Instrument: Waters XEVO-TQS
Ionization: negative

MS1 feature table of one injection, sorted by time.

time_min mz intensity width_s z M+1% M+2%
4.89 154.371 8.0e5 20 - - -
4.93 61.829 9.5e5 24 - - -
4.96 174.607 1.1e6 27 - - -
4.96 61.637 1.0e6 27 - - -
4.96 269.253 8.6e5 20 - - -
4.96 203.232 7.5e5 20 - - -
4.96 59.523 6.4e5 18 - - -
4.96 237.300 5.6e5 22 - - -
5.00 61.893 1.3e6 16 - - -
5.00 220.394 1.1e6 35 - - -
5.00 174.991 8.2e5 10 - - -
5.03 283.020 1.5e6 57 - - -
5.03 283.596 9.6e5 35 - - -
5.03 269.061 8.7e5 16 - - -
5.06 283.468 1.4e6 24 - - -
5.06 96.861 1.3e6 12 - - -
5.06 117.163 1.3e6 10 - - -
5.06 199.198 8.6e5 12 - - -
5.10 154.435 1.5e6 39 - - -
5.10 156.868 1.3e6 12 - - -
5.10 234.930 1.2e6 8 - - -
5.10 293.073 7.4e5 14 - - -
5.10 188.824 6.6e5 14 - - -
5.13 156.804 1.2e6 41 - - -
5.13 59.715 8.2e5 20 - - -
5.17 76.623 1.1e6 24 - - -
5.17 175.184 1.1e6 14 - - -
5.20 156.676 1.3e6 33 - - -
5.20 61.573 1.2e6 31 - - -
5.20 157.317 1.2e6 35 - - -
5.20 116.843 9.1e5 14 - - -
5.23 170.829 1.2e6 22 - - -
5.23 77.200 1.1e6 10 - - -
5.23 287.118 9.6e5 18 - - -
5.27 163.144 1.2e6 20 - - -
5.27 77.136 1.2e6 22 - - -
5.27 220.202 1.1e6 14 - - -
5.27 305.431 8.7e5 20 - - -
5.27 305.175 7.9e5 20 - - -
5.30 174.927 1.5e6 45 - - -
5.30 157.189 1.4e6 84 - - -
5.30 209.060 1.3e6 14 - - -
5.30 174.863 1.1e6 18 - - -
5.30 194.971 9.2e5 24 - - -
5.30 76.880 7.4e5 14 - - -
5.34 268.933 1.3e6 31 - - -
5.34 99.231 9.8e5 41 - - -
5.34 134.774 8.7e5 29 - - -
5.37 255.614 1.3e6 33 - - -
5.37 233.201 1.3e6 24 - - -
5.37 116.587 1.0e6 12 - - -
5.37 182.420 7.3e5 22 - - -
5.40 117.099 1.0e6 14 - - -
5.40 174.607 9.0e5 35 - - -
5.40 223.020 7.2e5 14 - - -
5.40 100.768 6.1e5 10 - - -
5.44 61.701 1.3e6 51 - - -
5.44 194.715 1.2e6 16 - - -
5.44 171.213 9.3e5 14 - - -
5.47 162.952 1.1e6 35 - - -
5.47 157.060 7.6e5 24 - - -
5.51 171.149 1.6e6 24 - - -
5.51 233.009 1.5e6 41 - - -
5.51 171.021 1.5e6 18 - - -
5.51 113.256 1.3e6 35 - - -
5.51 98.462 1.2e6 43 - - -
5.51 58.370 6.5e5 10 - - -
5.54 262.529 1.2e6 22 - - -
5.54 174.991 1.2e6 16 - - -
5.54 216.424 9.9e5 29 - - -
5.57 155.203 1.3e6 18 - - -
5.57 234.610 1.2e6 57 - - -
5.61 170.957 1.4e6 41 - - -
5.61 162.760 1.2e6 49 - - -
5.61 283.596 1.2e6 14 - - -
5.61 171.405 8.5e5 22 - - -
5.61 97.118 7.7e5 16 - - -
5.61 312.987 6.8e5 18 - - -
5.64 268.741 1.3e6 22 - - -
5.64 201.247 1.1e6 18 - - -
5.64 169.484 8.7e5 12 - - -
5.68 268.869 1.5e6 41 - - -
5.68 170.829 1.5e6 18 - - -
5.68 113.000 1.3e6 69 - - -
5.68 268.805 1.2e6 12 - - -
5.68 247.033 9.7e5 18 - - -
5.68 233.393 7.2e5 14 - - -
5.71 239.028 1.5e6 12 - - -
5.71 232.625 1.2e6 12 - - -
5.71 98.398 1.0e6 37 - - -
5.71 269.317 8.4e5 27 - - -
5.71 232.689 8.4e5 16 - - -
5.74 119.020 1.4e6 29 - - -
5.74 171.341 1.2e6 18 - - -
5.74 241.014 1.2e6 94 - - -
5.74 220.330 9.3e5 35 - - -
5.78 282.764 1.3e6 116 - - -
5.78 59.395 1.2e6 39 - - -
5.78 233.329 1.2e6 16 - - -
5.78 156.612 1.1e6 18 - - -
